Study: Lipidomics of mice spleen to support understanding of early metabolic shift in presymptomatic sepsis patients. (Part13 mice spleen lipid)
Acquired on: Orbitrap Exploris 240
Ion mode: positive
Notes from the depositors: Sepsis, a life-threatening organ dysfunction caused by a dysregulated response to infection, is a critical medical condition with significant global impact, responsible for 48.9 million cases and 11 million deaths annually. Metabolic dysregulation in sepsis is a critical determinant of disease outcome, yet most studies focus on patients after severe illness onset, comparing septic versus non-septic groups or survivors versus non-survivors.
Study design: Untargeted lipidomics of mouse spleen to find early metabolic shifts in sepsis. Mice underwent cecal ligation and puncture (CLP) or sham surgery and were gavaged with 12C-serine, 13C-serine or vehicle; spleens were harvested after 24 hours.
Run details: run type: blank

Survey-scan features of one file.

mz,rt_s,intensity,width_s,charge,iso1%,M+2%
716.230,379,4.5e5,7,1,69,57
536.166,379,1.5e5,14,-,-,-
708.170,380,1.5e6,5,1,63,29
564.075,380,6.1e5,5,1,57,-
655.195,380,3.0e5,5,1,57,-
770.142,380,3.0e5,4,1,42,-
475.004,380,2.6e5,7,-,-,-
667.176,380,1.7e5,6,-,-,-
225.132,380,1.6e5,15,-,-,-
258.098,380,1.5e5,17,-,-,-
707.169,380,1.9e6,7,-,-,-
579.106,380,1.0e6,7,1,54,36
563.074,380,8.8e5,7,-,-,-
232.928,380,1.7e5,14,-,-,-
565.855,380,1.4e5,7,-,-,-
758.276,381,9.9e5,6,1,67,43
728.232,381,6.2e5,6,1,68,-
769.140,381,3.3e5,5,-,-,-
727.234,381,2.9e5,5,-,-,-
777.582,381,1.8e5,6,-,-,-
864.228,382,2.1e6,7,1,79,66
941.230,382,6.6e5,6,-,-,-
731.121,382,2.9e5,6,1,44,-
860.127,382,2.3e5,6,-,-,-
917.151,382,2.1e5,6,1,58,-
712.518,382,1.8e5,3,-,-,-
862.217,382,1.6e5,5,-,-,-
877.160,382,1.4e5,5,-,-,-
912.197,382,2.1e6,7,1,90,75
841.154,382,6.6e5,7,1,82,76
969.260,382,6.4e5,6,1,72,50
968.259,382,6.3e5,8,-,-,-
801.161,382,5.7e5,8,1,70,75
878.242,382,4.3e5,6,-,-,-
954.243,382,2.8e5,8,1,76,-
763.072,382,1.9e5,4,-,-,-
499.314,382,1.8e5,3,-,-,-
917.196,382,1.8e5,7,-,-,-
769.580,382,1.8e5,7,-,-,-
957.242,382,1.5e5,6,-,-,-
774.251,382,1.4e5,3,-,-,-
1011.085,382,1.4e5,8,-,-,-
819.172,383,1.7e6,7,1,81,68
857.129,383,5.4e5,7,1,70,69
729.122,383,3.9e5,7,-,-,-
628.193,383,3.3e5,3,1,60,69
724.515,383,2.9e5,5,-,-,-
782.593,383,2.5e5,5,1,39,-
726.531,384,2.1e6,5,1,45,18
740.547,384,1.1e6,7,1,56,18
681.472,384,9.5e5,5,1,39,-
940.228,384,8.0e5,7,-,-,-
942.228,384,5.4e5,6,1,53,27
895.260,384,2.4e5,6,-,-,-
842.198,384,1.8e5,4,-,-,-
933.127,384,1.7e5,5,1,77,83
731.209,384,1.6e5,5,1,66,-
768.578,384,2.3e5,7,-,-,-
861.128,384,1.7e5,4,1,43,-
1043.277,384,1.7e5,10,1,74,-
450.431,385,7.4e5,6,1,31,-
1015.248,385,2.3e5,9,1,57,44
730.208,385,2.1e5,3,-,-,-
1014.248,385,1.9e5,11,-,-,-
739.526,385,1.9e5,7,-,-,-
648.254,386,2.7e5,5,1,44,33
910.220,386,1.5e5,13,-,-,-
986.216,386,6.2e5,12,1,81,88
560.903,388,2.1e5,7,2,83,-
654.247,388,6.4e5,7,1,57,45
630.216,389,3.4e5,7,1,37,-
522.150,390,1.5e6,7,1,48,36
788.232,390,3.7e5,6,1,77,-
647.144,390,2.4e5,7,1,62,40
521.137,390,1.6e5,8,-,-,-
803.248,390,1.5e5,4,-,-,-
892.256,391,6.6e5,7,1,70,64
743.174,391,2.7e5,5,1,75,54
802.248,391,1.8e5,7,-,-,-
514.395,391,1.7e5,14,-,-,-
672.240,392,2.3e5,10,-,-,-
283.175,392,1.9e5,17,-,-,-
616.463,392,1.9e5,10,-,-,-
593.158,393,6.9e5,7,1,52,-
570.457,393,2.7e5,23,-,-,-
361.366,393,2.3e5,4,-,-,-
793.121,393,1.9e5,6,-,-,-
660.488,393,1.5e5,5,-,-,-
761.274,394,7.9e5,7,-,-,-
718.229,394,7.4e5,8,-,-,-
727.234,394,5.0e5,7,-,-,-
523.098,394,3.5e5,6,-,-,-
780.229,394,3.3e5,12,-,-,-
671.242,394,3.2e5,8,-,-,-
359.028,394,2.9e5,6,-,-,-
567.070,394,2.1e5,7,-,-,-
759.233,394,2.0e5,9,-,-,-
429.089,394,1.7e5,7,-,-,-
579.106,395,2.1e6,7,1,54,39
769.140,395,9.4e5,7,1,76,46
612.163,395,7.3e5,7,-,-,-
684.203,395,5.6e5,6,-,-,-
746.221,395,3.6e5,6,1,71,85
614.161,395,3.5e5,7,-,-,-
791.122,395,2.7e5,8,-,-,-
524.097,395,2.5e5,6,-,-,-
473.377,395,2.4e5,8,-,-,-
426.342,395,2.3e5,8,-,-,-
470.369,395,2.2e5,10,-,-,-
751.176,395,2.2e5,7,-,-,-
798.158,395,2.1e5,5,-,-,-
565.354,395,1.4e5,14,-,-,-
655.195,396,1.2e6,6,1,54,52
475.003,396,1.0e6,6,1,47,34
703.150,396,9.7e5,6,1,62,-
203.086,396,7.1e5,6,-,-,-
613.164,396,4.7e5,5,-,-,-
762.274,396,4.2e5,6,-,-,-
807.092,396,2.5e5,5,-,-,-
227.448,396,2.3e5,5,-,-,-
227.175,396,1.6e5,18,-,-,-
618.154,396,1.6e5,6,-,-,-
716.229,396,1.5e6,8,1,62,-
719.229,396,4.4e5,7,-,-,-
845.121,396,2.9e5,6,-,-,-
723.101,396,2.5e5,8,-,-,-
418.995,396,2.3e5,6,-,-,-
520.333,396,2.0e5,8,-,-,-
487.393,396,1.9e5,5,-,-,-
354.285,396,1.9e5,14,-,-,-
774.252,397,2.1e5,5,-,-,-
764.542,398,4.0e5,5,-,-,-
376.396,398,2.9e5,4,-,-,-
227.451,398,1.8e5,3,-,-,-
570.547,398,9.6e5,6,1,45,-
968.259,398,7.2e5,7,1,91,70
742.561,398,5.6e5,6,1,46,-
659.995,398,4.1e5,5,2,56,-
440.332,398,1.7e5,4,-,-,-
513.323,398,1.4e5,4,-,-,-
956.241,399,2.4e5,6,1,60,-
758.580,399,1.7e5,3,-,-,-
780.510,399,1.5e5,5,-,-,-
556.174,399,1.5e5,25,-,-,-
918.150,399,1.4e5,5,-,-,-
659.491,400,3.7e5,6,1,62,-
225.132,400,1.4e5,34,-,-,-
439.997,400,1.4e5,6,-,-,-
987.216,402,3.0e5,8,1,90,-
881.283,402,1.6e5,7,-,-,-
986.216,403,2.9e5,9,-,-,-
1000.268,405,6.5e5,7,1,96,84
836.199,408,1.9e6,6,1,78,68
892.255,408,3.3e5,6,1,78,72
801.162,408,3.3e5,7,1,77,69
878.241,408,2.9e5,6,1,71,70
893.192,408,2.6e5,7,1,89,82
857.129,408,2.3e5,6,1,68,73
864.230,409,6.1e5,7,-,-,-
865.231,409,5.4e5,7,1,79,40
520.225,409,5.1e5,6,1,47,25
841.154,409,2.3e5,6,1,82,66
640.232,409,1.8e6,7,1,57,42
917.145,411,1.6e5,13,-,-,-
933.126,412,2.1e5,13,1,84,80
940.228,413,8.1e5,13,-,-,-
910.218,413,7.2e5,17,1,88,-
942.228,413,5.7e5,13,-,-,-
806.567,413,1.9e5,8,1,59,20
918.147,413,1.4e5,11,-,-,-
954.244,414,3.4e5,13,1,82,-
919.150,414,1.5e5,13,1,62,34
941.229,415,7.1e5,13,-,-,-
943.228,415,3.5e5,13,1,51,-
972.256,415,1.5e5,13,1,44,-
1164.138,417,3.3e5,7,1,114,-
1220.200,417,1.4e5,7,1,113,-
760.200,419,8.5e5,7,1,75,57
788.233,419,1.8e5,6,1,70,57
1000.269,421,3.3e5,9,1,97,85
875.181,421,1.6e5,5,1,69,68
986.216,422,8.4e5,13,1,96,81
1042.279,422,3.0e5,11,1,101,88
1014.248,422,2.0e5,13,1,86,72
1074.287,422,1.8e5,14,1,94,98
966.278,423,1.6e5,7,1,84,-
737.641,423,2.5e5,9,-,-,-
760.629,423,2.0e5,8,1,49,-
686.219,426,1.9e6,9,1,68,51
662.232,428,3.2e5,7,1,27,-
820.168,429,1.5e5,7,-,-,-
527.486,430,3.1e5,6,-,-,-
388.254,430,3.0e5,50,-,-,-
750.387,430,2.2e5,7,-,-,-
540.447,430,1.9e5,13,-,-,-
225.043,430,1.5e5,9,-,-,-
806.604,430,1.5e5,5,-,-,-
548.465,431,2.8e5,6,-,-,-
791.584,431,2.8e5,5,-,-,-
651.146,431,2.4e5,7,-,-,-
